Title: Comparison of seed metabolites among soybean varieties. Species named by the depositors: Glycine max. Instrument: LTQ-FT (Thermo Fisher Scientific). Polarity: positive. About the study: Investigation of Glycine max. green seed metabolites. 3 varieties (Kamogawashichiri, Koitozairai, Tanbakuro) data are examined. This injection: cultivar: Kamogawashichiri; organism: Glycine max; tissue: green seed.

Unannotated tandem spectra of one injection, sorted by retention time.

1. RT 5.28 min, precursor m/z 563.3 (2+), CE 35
[307.3,35] / [400.5,159] / [432.3,60] / [441.7,52] / [475.1,126] / [476.1,70] / [484.3,36] / [497.7,34] / [498.4,32] / [531.6,169] / [532.5,41] / [533.6,999] / [534.6,372] / [540.6,64] / [553.7,183] / [554.6,74] / [799.4,39] / [800.5,37] / [856.5,146] / [857.5,67] / [858.6,41] / [896.6,35]

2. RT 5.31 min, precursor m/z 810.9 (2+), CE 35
[308.2,38] / [439.3,34] / [666.2,189] / [667.0,58] / [680.1,630] / [681.1,163] / [722.6,147] / [723.5,31] / [727.7,57] / [736.6,999] / [737.6,241] / [788.1,141] / [789.0,44] / [793.4,82] / [994.5,54] / [995.5,34] / [1065.6,74] / [1066.6,39] / [1164.6,211] / [1165.6,125] / [1221.5,89] / [1222.6,71]

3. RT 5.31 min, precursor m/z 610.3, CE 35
[174.1,24] / [195.1,141] / [236.2,68] / [365.2,95] / [366.3,40] / [368.1,86] / [395.4,23] / [397.3,999] / [398.3,268] / [399.3,22] / [436.3,131] / [437.3,22] / [448.3,942] / [449.4,202] / [450.4,33] / [510.9,75] / [511.9,28] / [577.3,249] / [578.4,84] / [591.4,34] / [592.5,41] / [593.3,30]

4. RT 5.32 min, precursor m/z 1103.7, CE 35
[339.3,58] / [485.4,122] / [486.4,120] / [607.4,113] / [608.4,51] / [632.4,83] / [647.4,180] / [648.4,95] / [665.3,999] / [666.4,384] / [667.5,73] / [745.4,84] / [834.4,77] / [860.6,46] / [891.6,55] / [892.4,84] / [893.6,53] / [1043.5,384] / [1044.5,224] / [1045.5,55] / [1083.7,286] / [1084.6,76]

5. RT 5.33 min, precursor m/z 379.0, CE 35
[310.0,999] / [311.1,140] / [312.1,264] / [332.9,11]

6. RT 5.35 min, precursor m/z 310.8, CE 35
[174.9,658] / [212.9,999] / [246.1,27] / [282.1,28] / [292.8,31]

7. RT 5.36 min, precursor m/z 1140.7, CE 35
[879.6,15] / [880.8,18] / [894.2,11] / [914.6,20] / [915.6,11] / [992.1,13] / [1010.6,55] / [1011.5,21] / [1012.6,13] / [1037.7,12] / [1053.7,28] / [1054.5,22] / [1064.8,11] / [1081.7,999] / [1082.7,659] / [1083.7,237] / [1084.7,71] / [1111.7,32] / [1121.7,408] / [1122.7,256] / [1123.6,66] / [1124.6,29]

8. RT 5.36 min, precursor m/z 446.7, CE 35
[310.8,999] / [311.9,16] / [348.8,420] / [349.9,10] / [428.8,13]

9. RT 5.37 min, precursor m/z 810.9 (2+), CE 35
[308.3,33] / [566.8,39] / [665.8,47] / [666.6,101] / [680.1,510] / [681.0,78] / [712.1,32] / [722.4,110] / [723.3,41] / [727.7,44] / [736.7,999] / [737.6,134] / [788.2,118] / [789.2,46] / [793.3,81] / [994.5,39] / [1065.5,93] / [1164.5,156] / [1165.6,114] / [1221.7,109] / [1222.6,65] / [1223.6,40]

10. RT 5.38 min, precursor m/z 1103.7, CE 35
[339.3,44] / [485.4,100] / [486.3,125] / [504.3,46] / [607.3,74] / [633.4,72] / [647.3,185] / [648.4,122] / [665.3,999] / [666.4,429] / [667.4,54] / [834.7,46] / [859.5,65] / [892.4,139] / [893.5,80] / [968.4,59] / [1043.6,349] / [1044.6,226] / [1045.6,101] / [1053.9,35] / [1083.5,231] / [1084.5,103]

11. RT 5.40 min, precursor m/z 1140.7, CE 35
[879.0,10] / [879.7,17] / [915.6,12] / [1010.6,51] / [1011.6,25] / [1012.7,14] / [1053.6,49] / [1054.6,37] / [1055.8,11] / [1081.6,999] / [1082.7,560] / [1083.7,205] / [1084.7,50] / [1093.8,12] / [1111.7,19] / [1112.7,10] / [1121.7,366] / [1122.7,217] / [1123.6,90] / [1124.8,21]

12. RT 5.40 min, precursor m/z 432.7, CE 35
[332.9,38] / [333.9,12] / [334.9,21] / [348.8,42] / [350.3,10] / [386.8,999] / [412.9,11]

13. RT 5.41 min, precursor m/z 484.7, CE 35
[212.9,91] / [232.0,128] / [233.6,14] / [236.4,17] / [311.1,24] / [315.9,115] / [317.0,17] / [317.7,13] / [329.6,16] / [348.9,999] / [351.0,17] / [354.0,19] / [385.2,28] / [397.2,22] / [398.9,148] / [399.8,223] / [401.0,34] / [401.8,43] / [416.9,114] / [437.8,124] / [439.3,22] / [439.9,19]

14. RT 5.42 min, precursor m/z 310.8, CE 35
[156.2,46] / [174.9,818] / [202.1,57] / [204.1,81] / [211.3,39] / [213.0,999] / [223.1,28] / [225.2,52] / [226.3,38] / [227.2,35] / [244.3,61] / [245.2,70] / [246.1,275] / [247.1,82] / [268.1,229] / [270.1,74] / [282.0,384] / [282.9,65] / [284.2,87] / [291.1,25] / [292.2,39] / [293.1,60]

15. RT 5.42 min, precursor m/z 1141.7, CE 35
[879.6,12] / [914.5,16] / [1010.6,45] / [1011.6,20] / [1012.6,12] / [1053.7,28] / [1054.7,23] / [1055.8,20] / [1081.7,999] / [1082.6,677] / [1083.6,275] / [1084.6,75] / [1093.8,11] / [1111.7,30] / [1112.7,20] / [1121.7,418] / [1122.7,240] / [1123.7,122] / [1124.8,34] / [1125.8,11]

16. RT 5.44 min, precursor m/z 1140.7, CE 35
[879.6,19] / [914.6,18] / [915.5,12] / [969.8,10] / [1010.6,36] / [1011.6,23] / [1053.8,39] / [1054.5,19] / [1055.3,10] / [1081.7,999] / [1082.7,487] / [1083.7,200] / [1084.7,57] / [1111.6,25] / [1112.7,18] / [1121.7,327] / [1122.7,185] / [1123.7,90] / [1124.7,24]

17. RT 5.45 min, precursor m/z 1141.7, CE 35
[879.5,13] / [915.5,13] / [1010.6,50] / [1011.5,18] / [1012.6,12] / [1053.7,39] / [1054.7,23] / [1055.8,12] / [1081.7,999] / [1082.7,676] / [1083.7,248] / [1084.6,60] / [1085.6,23] / [1111.6,33] / [1112.6,11] / [1113.8,13] / [1121.7,358] / [1122.7,278] / [1123.7,122] / [1124.7,23]

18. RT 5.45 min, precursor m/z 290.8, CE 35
[123.0,28] / [206.9,999] / [207.9,16]

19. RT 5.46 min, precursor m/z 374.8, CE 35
[290.8,999] / [291.9,21] / [308.0,390] / [357.1,14]

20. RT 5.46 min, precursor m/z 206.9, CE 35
[122.9,999] / [123.9,13]

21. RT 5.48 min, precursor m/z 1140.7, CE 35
[879.5,16] / [914.7,26] / [915.8,11] / [970.4,14] / [1009.9,16] / [1010.8,45] / [1011.7,20] / [1012.6,16] / [1053.7,61] / [1054.7,27] / [1081.6,999] / [1082.6,548] / [1083.6,231] / [1084.7,82] / [1111.7,35] / [1112.9,15] / [1121.6,352] / [1122.7,227] / [1123.8,75] / [1124.8,26]

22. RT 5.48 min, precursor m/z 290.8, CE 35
[123.0,35] / [206.9,999] / [208.0,23]

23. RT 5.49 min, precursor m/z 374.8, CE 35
[290.8,999] / [308.1,224] / [314.9,30] / [357.0,11]

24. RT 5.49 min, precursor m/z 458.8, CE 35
[207.0,159] / [290.8,999] / [291.8,25] / [374.7,268] / [398.8,14]

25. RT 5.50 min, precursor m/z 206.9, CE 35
[122.9,999] / [124.0,11]

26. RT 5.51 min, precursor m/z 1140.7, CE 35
[879.7,13] / [886.3,12] / [914.4,15] / [1010.6,43] / [1011.6,23] / [1053.7,33] / [1054.6,36] / [1055.6,19] / [1081.7,999] / [1082.7,571] / [1083.6,230] / [1084.8,51] / [1111.6,24] / [1112.7,12] / [1121.7,375] / [1122.6,224] / [1123.7,92] / [1124.6,25]

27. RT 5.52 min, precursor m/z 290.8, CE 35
[123.0,32] / [206.8,999] / [208.0,19]

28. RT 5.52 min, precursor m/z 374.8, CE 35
[207.0,11] / [213.0,18] / [290.8,999] / [308.0,202] / [314.9,63]

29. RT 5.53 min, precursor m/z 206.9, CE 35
[122.9,999] / [124.0,12]

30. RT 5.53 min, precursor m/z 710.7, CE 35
[290.7,78] / [374.9,25] / [458.6,234] / [460.9,20] / [502.4,30] / [520.7,20] / [542.5,999] / [543.7,73] / [544.7,137] / [566.7,16] / [574.4,51] / [590.5,17] / [604.5,240] / [605.8,18] / [623.8,14] / [624.9,38] / [625.6,59] / [626.3,321] / [627.5,21] / [646.4,39] / [650.5,96] / [664.6,33]
